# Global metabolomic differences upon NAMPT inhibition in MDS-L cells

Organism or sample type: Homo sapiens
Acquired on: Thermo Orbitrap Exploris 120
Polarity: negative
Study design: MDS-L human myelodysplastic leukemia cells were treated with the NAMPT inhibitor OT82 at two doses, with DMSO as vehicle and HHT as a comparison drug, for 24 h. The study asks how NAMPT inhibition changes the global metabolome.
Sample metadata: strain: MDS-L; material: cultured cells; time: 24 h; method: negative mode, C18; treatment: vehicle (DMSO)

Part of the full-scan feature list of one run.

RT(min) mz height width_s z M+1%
0.87 522.918 5.1e4 2 - -
0.87 640.905 4.6e4 1 - -
0.87 302.969 4.5e4 4 - -
0.87 418.932 4.3e4 2 - -
0.87 286.974 2.9e5 4 - -
0.87 436.964 1.7e5 4 - -
0.87 354.961 1.6e5 4 - -
0.87 330.943 1.4e5 3 - -
0.87 248.939 1.3e5 5 - -
0.87 302.948 7.3e4 4 - -
0.87 502.936 6.9e4 2 - -
0.87 398.930 6.5e4 3 - -
0.87 494.923 5.4e4 2 - -
0.87 652.927 4.7e4 1 - -
0.87 520.925 4.1e4 3 - -
0.87 524.912 3.7e4 2 - -
0.87 608.900 3.5e4 2 - -
0.87 428.919 3.2e4 2 - -
0.88 300.953 1.4e5 4 - -
0.88 384.951 8.8e4 3 - -
0.88 306.956 7.3e4 3 - -
0.88 370.935 6.0e4 4 - -
0.88 332.958 4.8e4 3 - -
0.88 336.930 4.7e4 3 - -
0.88 358.911 4.6e4 4 - -
0.88 450.922 4.1e4 2 - -
0.88 470.904 3.7e4 2 - -
0.88 128.960 3.2e4 3 - -
0.88 94.981 1.2e5 26 - -
0.88 352.945 8.2e4 4 - -
0.88 420.933 7.5e4 3 - -
0.88 288.932 5.8e4 4 - -
0.88 100.934 5.3e4 3 - -
0.88 176.984 5.0e4 5 - -
0.88 164.978 4.9e4 6 - -
0.88 508.938 4.9e4 2 - -
0.88 158.989 4.9e4 3 - -
0.88 412.920 4.7e4 2 - -
0.88 368.940 4.6e4 4 - -
0.88 410.904 2.8e4 6 - -
0.88 304.940 1.1e5 5 - -
0.88 152.978 9.2e4 7 - -
0.88 372.927 8.8e4 4 - -
0.88 422.949 7.1e4 4 - -
0.88 71.014 5.4e4 2 - -
0.88 436.907 3.7e4 4 - -
0.88 490.936 3.5e4 2 - -
0.88 406.917 3.2e4 4 - -
0.88 306.937 3.0e4 2 - -
0.88 556.907 3.0e4 2 - -
0.89 190.955 1.5e5 6 - -
0.89 222.937 1.5e5 5 - -
0.89 220.945 1.0e5 6 - -
0.89 290.924 8.0e4 5 - -
0.89 338.930 7.4e4 5 - -
0.89 340.945 5.7e4 5 - -
0.89 258.942 5.1e4 4 - -
0.89 228.932 4.7e4 6 - -
0.89 488.920 3.9e4 3 - -
0.89 234.924 3.9e4 5 - -
0.89 208.935 3.5e4 1 - -
0.89 320.914 3.4e4 4 - -
0.89 315.972 3.0e4 3 - -
0.89 204.971 3.6e5 6 - -
0.89 272.958 1.7e5 5 - -
0.89 180.067 1.1e5 2 - -
0.89 270.942 1.1e5 5 - -
0.89 254.926 6.5e4 5 - -
0.89 208.921 5.8e4 6 - -
0.89 330.917 4.7e4 3 - -
0.89 344.932 4.3e4 5 - -
0.89 215.033 2.8e4 4 - -
0.90 182.989 8.8e4 6 - -
0.90 216.928 4.8e4 6 - -
0.90 156.965 4.6e4 6 - -
0.90 186.939 4.6e4 5 - -
0.90 286.916 4.5e4 6 - -
0.90 238.910 4.0e4 6 - -
0.90 460.925 3.2e4 3 - -
0.90 218.950 1.2e5 5 - -
0.90 310.935 5.6e4 5 - -
0.90 170.080 5.4e4 2 - -
0.90 188.939 4.7e4 4 - -
0.90 160.936 3.7e4 2 - -
0.90 188.046 3.7e4 3 - -
0.90 146.962 3.4e4 16 - -
0.90 249.985 2.9e4 11 - -
0.90 227.074 2.9e4 55 - -
0.91 74.962 1.1e5 9 - -
0.91 124.040 8.6e4 9 - -
0.91 206.929 5.2e4 5 - -
0.91 252.083 4.6e4 2 - -
0.91 354.904 3.0e4 4 - -
0.91 100.986 1.1e5 8 - -
0.91 162.960 9.1e4 6 - -
0.91 256.927 4.0e4 6 - -
0.92 97.041 9.6e4 7 - -
0.92 262.929 6.3e4 6 - -
0.92 76.959 4.7e4 6 - -
0.92 240.947 4.0e4 6 - -
0.92 244.963 4.0e4 4 - -
0.92 248.914 2.9e4 4 - -
0.92 154.928 6.9e4 13 - -
0.92 118.952 5.6e4 8 - -
0.92 180.926 5.5e4 7 - -
0.93 162.893 5.6e4 44 - -
0.93 136.962 4.2e4 8 - -
0.93 156.925 2.8e4 10 - -
0.93 143.035 2.8e4 3 - -
0.93 258.913 4.1e4 7 - -
0.96 89.024 1.5e5 6 - -
0.96 128.961 4.4e4 9 - -
0.96 94.925 1.1e5 9 - -
0.97 74.025 1.7e5 6 - -
0.97 135.895 4.4e4 21 - -
0.97 160.893 3.5e4 44 - -
0.98 68.014 1.6e5 11 - -
0.99 117.929 1.2e5 11 - -
0.99 121.030 1.0e5 1 - -
1.00 136.892 1.3e5 21 - -
1.01 132.923 3.4e4 3 - -
1.01 209.046 3.0e4 2 - -
1.02 92.928 1.7e5 19 - -
1.02 145.027 3.1e4 54 - -
1.02 134.895 3.8e5 28 - -
1.02 129.056 1.6e5 11 1 7
1.02 120.032 1.2e5 2 - -
1.02 109.041 8.5e4 13 - -
1.02 195.906 5.0e4 14 - -
1.03 194.906 3.4e5 15 - -
1.03 176.984 2.7e4 9 - -
1.04 307.112 6.7e4 3 1 19
1.05 166.994 1.4e5 2 - -
1.05 121.030 1.0e5 1 - -
1.05 143.035 2.9e4 3 - -
1.05 159.015 3.2e4 12 - -
1.06 283.029 3.8e4 9 - -
1.06 174.947 3.2e4 29 - -
1.06 177.968 1.8e5 8 - -
1.06 91.030 3.6e4 33 - -
1.07 89.024 1.4e5 15 - -
1.07 203.023 5.3e4 13 - -
1.07 97.041 8.3e4 10 - -
1.07 269.013 2.9e4 12 - -
1.08 147.959 1.4e5 6 - -
1.09 201.026 3.4e5 14 - -
1.09 187.010 1.9e5 14 1 16
1.09 124.040 7.9e4 7 - -
1.09 113.024 6.5e4 2 - -
1.09 172.994 4.6e4 12 - -
1.09 211.929 2.8e4 45 - -
1.11 189.007 3.1e4 12 - -
1.11 68.014 1.7e5 4 - -
1.11 121.030 1.1e5 2 - -
1.11 202.026 4.6e4 11 1 20
1.12 164.072 2.5e5 15 1 11
1.13 212.910 3.4e4 20 - -
1.13 210.931 3.7e4 41 - -
1.14 117.929 1.3e5 2 - -
1.14 124.040 7.6e4 4 - -
1.14 113.024 7.2e4 3 - -
1.15 68.014 1.6e5 16 - -
1.15 147.959 1.3e5 4 - -
1.15 113.036 8.2e4 56 - -
1.15 109.041 7.5e4 2 - -
1.15 65.015 5.7e4 55 - -
1.16 121.030 9.2e4 2 - -
1.16 318.974 3.1e4 20 - -
1.16 78.959 1.4e5 2 - -
1.16 120.032 1.3e5 15 - -
1.16 143.035 2.8e4 2 - -
1.17 85.004 6.2e4 14 - -
1.17 299.006 5.2e4 14 - -
1.17 192.965 3.5e4 36 - -
1.18 117.929 1.3e5 5 - -
1.18 155.002 9.1e4 31 - -
1.18 176.970 7.5e4 10 - -
1.18 188.972 1.2e5 9 - -
1.18 109.041 6.4e4 5 - -
1.19 93.021 1.2e5 5 - -
1.19 126.905 7.3e4 16 - -
1.20 178.966 3.3e4 3 - -
1.20 284.990 4.3e4 19 - -
1.20 174.992 1.1e5 17 - -
1.21 235.979 7.8e4 48 - -
1.21 160.977 5.9e4 22 - -
1.21 218.006 5.0e4 22 - -
1.22 147.959 1.3e5 2 - -
1.22 238.969 7.8e4 47 - -
1.22 159.894 3.4e4 44 - -
1.22 178.966 2.9e4 2 - -
1.23 121.030 9.9e4 5 - -
1.23 126.905 7.4e4 5 - -
1.23 130.965 5.4e4 48 - -
1.23 78.959 1.3e5 12 - -
1.23 87.009 8.8e4 33 - -
1.23 176.970 7.7e4 28 - -
1.24 94.030 3.3e4 12 - -
1.25 176.950 7.0e4 15 - -
1.25 82.030 3.8e4 54 - -
1.26 109.041 6.0e4 2 - -
1.27 102.957 7.6e4 14 - -
1.28 124.040 8.5e4 6 - -
1.28 143.035 3.0e4 2 - -
1.29 120.032 1.1e5 2 - -
1.29 86.025 1.1e5 27 - -
1.29 121.030 9.5e4 2 - -
1.30 97.041 9.1e4 27 - -
1.30 96.020 3.0e4 54 - -
1.31 312.823 1.2e5 55 - -
1.31 85.004 8.3e4 11 - -
1.31 115.040 7.9e4 8 - -
1.31 92.025 5.0e4 49 - -
1.31 178.966 3.2e4 5 - -
1.31 125.036 3.1e4 8 - -
1.31 110.036 2.8e4 49 - -
1.31 147.959 1.4e5 5 - -
1.31 115.051 1.3e5 27 1 8
1.31 93.021 1.2e5 5 - -
1.32 89.024 1.3e5 1 - -
1.32 120.032 1.1e5 2 - -
1.32 72.993 4.0e4 37 - -
1.33 109.041 6.9e4 5 - -
1.34 121.030 1.0e5 3 - -
1.34 84.991 1.0e5 9 - -
1.34 94.981 8.4e4 6 - -
1.35 75.009 2.1e5 33 - -
1.35 143.035 2.7e4 3 - -
1.36 117.929 1.4e5 11 - -
1.36 115.051 1.2e5 10 - -
1.36 96.960 1.2e5 26 - -
1.36 193.963 3.7e4 39 - -
1.36 120.032 1.1e5 3 - -
1.36 124.040 8.1e4 12 - -
1.36 126.905 7.6e4 12 - -
1.37 147.959 1.5e5 4 - -
1.37 121.030 1.1e5 4 - -
1.37 174.992 8.0e4 15 - -
1.37 162.056 3.4e4 40 - -
1.38 120.032 1.2e5 8 - -
1.38 118.016 3.4e4 2 - -
1.39 93.021 1.2e5 15 - -
1.40 96.960 1.3e5 1 - -
1.40 116.035 6.5e4 32 - -
1.40 178.966 2.9e4 3 - -
1.42 147.959 1.4e5 19 - -
1.42 128.961 4.4e4 41 - -
1.42 103.004 6.5e4 33 - -
1.43 94.030 3.2e4 11 - -
1.43 86.025 1.0e5 6 - -
1.43 143.035 2.8e4 5 - -
1.44 121.030 1.1e5 3 - -
1.44 68.014 1.4e5 5 - -
1.44 84.009 3.0e4 50 - -
1.45 117.929 1.3e5 7 - -
1.46 178.966 3.1e4 2 - -
1.47 85.004 8.8e4 21 - -
1.47 132.924 4.7e4 43 - -
1.48 72.009 7.0e4 54 - -
1.48 102.020 4.3e4 42 - -
1.49 68.014 1.5e5 3 - -
1.49 121.030 1.0e5 1 - -
1.49 95.025 6.4e4 47 - -
1.49 109.041 6.3e4 2 - -
1.49 143.035 3.2e4 3 - -
1.49 88.004 3.1e4 53 - -
1.51 94.981 9.0e4 17 - -
1.51 94.030 3.1e4 9 - -
1.51 115.051 1.2e5 2 - -
1.51 120.032 1.1e5 2 - -
1.51 155.002 9.5e4 13 - -
1.52 89.024 1.3e5 15 - -
1.52 69.009 6.1e4 46 - -
1.52 118.016 3.0e4 9 - -
1.52 113.024 7.0e4 3 - -
1.53 121.030 9.7e4 2 - -
1.53 271.940 4.6e4 37 - -
1.55 121.030 1.0e5 2 - -
1.55 84.991 8.8e4 8 - -
1.55 124.040 8.2e4 3 - -
1.55 109.041 6.0e4 4 - -
1.55 99.020 5.9e4 46 - -
1.56 68.014 1.5e5 14 - -
1.56 120.032 1.1e5 2 - -
1.56 257.925 3.0e4 26 - -
1.56 118.016 2.9e4 1 - -
1.56 86.025 1.1e5 22 - -
1.57 117.929 1.3e5 5 - -
1.57 115.051 1.1e5 4 - -
1.57 74.025 1.9e5 53 - -
1.59 121.030 9.4e4 2 - -
1.60 120.032 1.0e5 2 - -
1.60 117.021 3.0e4 23 - -
1.60 115.051 1.2e5 2 - -
1.60 162.056 3.1e4 5 - -
1.61 121.030 1.1e5 5 - -
1.61 143.916 2.8e4 31 - -
1.62 117.019 8.1e4 43 - -
1.62 97.041 7.6e4 6 - -
1.62 109.041 5.6e4 4 - -
1.64 116.035 6.4e4 16 - -
1.65 92.928 9.6e4 7 - -
1.65 94.030 3.3e4 2 - -
1.69 143.035 3.0e4 6 - -
1.70 143.991 2.9e4 24 - -
1.70 75.009 1.6e5 3 - -
1.71 115.051 1.2e5 17 - -
1.71 99.020 5.4e4 12 - -
1.71 282.084 4.5e4 1 - -
1.71 128.961 3.4e4 2 - -
1.72 84.991 9.8e4 11 - -
1.72 97.041 7.7e4 5 - -
1.72 266.090 2.3e5 1 - -
1.72 194.906 1.9e5 8 - -
1.72 121.030 1.7e5 3 - -
1.72 245.103 8.8e4 2 1 17
1.72 206.944 5.9e4 21 - -
1.72 317.977 5.8e4 9 - -
1.72 199.007 5.1e4 1 - -
1.73 95.025 6.6e4 18 - -
1.73 182.046 4.4e4 1 - -
1.73 221.958 2.7e5 46 - -
1.73 134.047 2.0e5 1 - -
1.73 207.942 6.3e4 22 - -
1.73 163.953 6.1e4 26 - -
1.74 302.066 8.9e4 1 - -
1.74 304.063 3.0e4 1 - -
1.74 291.007 3.0e4 4 - -
1.74 174.955 1.9e5 45 - -
1.74 287.089 1.6e5 1 - -
1.74 247.119 1.5e5 1 - -
1.74 312.095 1.0e5 1 - -
1.74 301.104 1.0e5 1 - -
1.74 229.108 9.0e4 2 - -
1.74 326.111 6.8e4 1 - -
1.74 302.963 6.8e4 14 - -
1.74 297.098 3.0e4 3 - -
1.74 277.060 3.0e5 1 - -
1.74 310.116 1.9e5 1 - -
1.74 296.100 1.4e5 1 - -
1.74 201.113 1.1e5 2 - -
1.74 279.057 8.3e4 1 - -
1.74 316.979 6.2e4 10 - -
1.74 125.036 4.3e4 2 - -
1.74 288.948 3.9e4 9 - -
1.74 178.966 3.8e4 16 - -
1.74 137.024 3.3e4 1 - -
1.74 304.959 2.8e4 6 - -
1.74 124.052 2.8e4 20 - -
1.75 177.968 3.2e5 46 - -
1.75 273.098 1.5e5 1 - -
1.75 106.041 1.0e5 4 - -
1.75 375.166 9.8e4 1 - -
1.75 109.041 8.6e4 8 - -
1.75 163.040 3.7e4 1 - -
1.75 137.036 3.3e4 8 - -
1.75 160.939 6.5e4 26 - -
1.75 151.043 6.3e4 2 - -
1.75 303.961 6.2e4 11 - -
1.75 179.035 4.3e4 2 - -
1.75 289.945 4.0e4 10 - -
1.75 129.976 3.7e4 6 - -
1.75 285.098 3.6e4 4 - -
1.76 187.010 2.6e5 3 1 7
1.76 85.030 2.2e5 1 - -
1.76 222.956 9.4e4 45 - -
1.76 135.045 7.7e4 4 - -
1.76 271.070 7.2e4 1 - -
1.76 203.023 7.1e4 6 - -
1.76 238.913 4.2e4 7 - -
1.76 183.103 1.3e5 4 - -
1.76 176.970 8.9e4 8 - -
1.76 101.061 7.1e4 69 - -
1.77 124.040 9.9e4 18 - -
1.77 176.950 7.8e4 12 - -
1.77 151.076 4.6e4 1 - -
1.77 187.010 2.7e5 3 1 13
1.77 220.960 2.4e5 48 - -
1.77 172.994 9.3e4 6 - -
1.77 151.040 4.8e4 2 - -
1.78 207.012 1.0e5 1 - -
1.78 360.239 7.0e4 1 - -
1.78 182.010 5.4e4 1 - -
1.78 162.934 2.9e4 3 - -
1.78 283.029 2.8e4 4 - -
1.78 157.087 1.3e5 5 - -
1.78 231.124 7.5e4 2 - -
1.78 171.048 7.4e4 3 - -
1.78 383.171 5.8e4 4 - -
1.78 311.114 3.3e4 3 - -
1.78 371.135 3.0e4 3 - -
1.78 159.103 2.9e5 2 - -
1.78 401.079 2.8e5 1 - -
1.78 403.197 2.6e5 1 - -
1.78 271.166 2.5e5 2 - -
1.78 287.150 2.1e5 2 - -
1.78 415.095 1.8e5 1 - -
1.78 285.182 1.7e5 2 - -
1.78 261.138 1.1e5 1 - -
1.78 217.108 7.4e4 6 - -
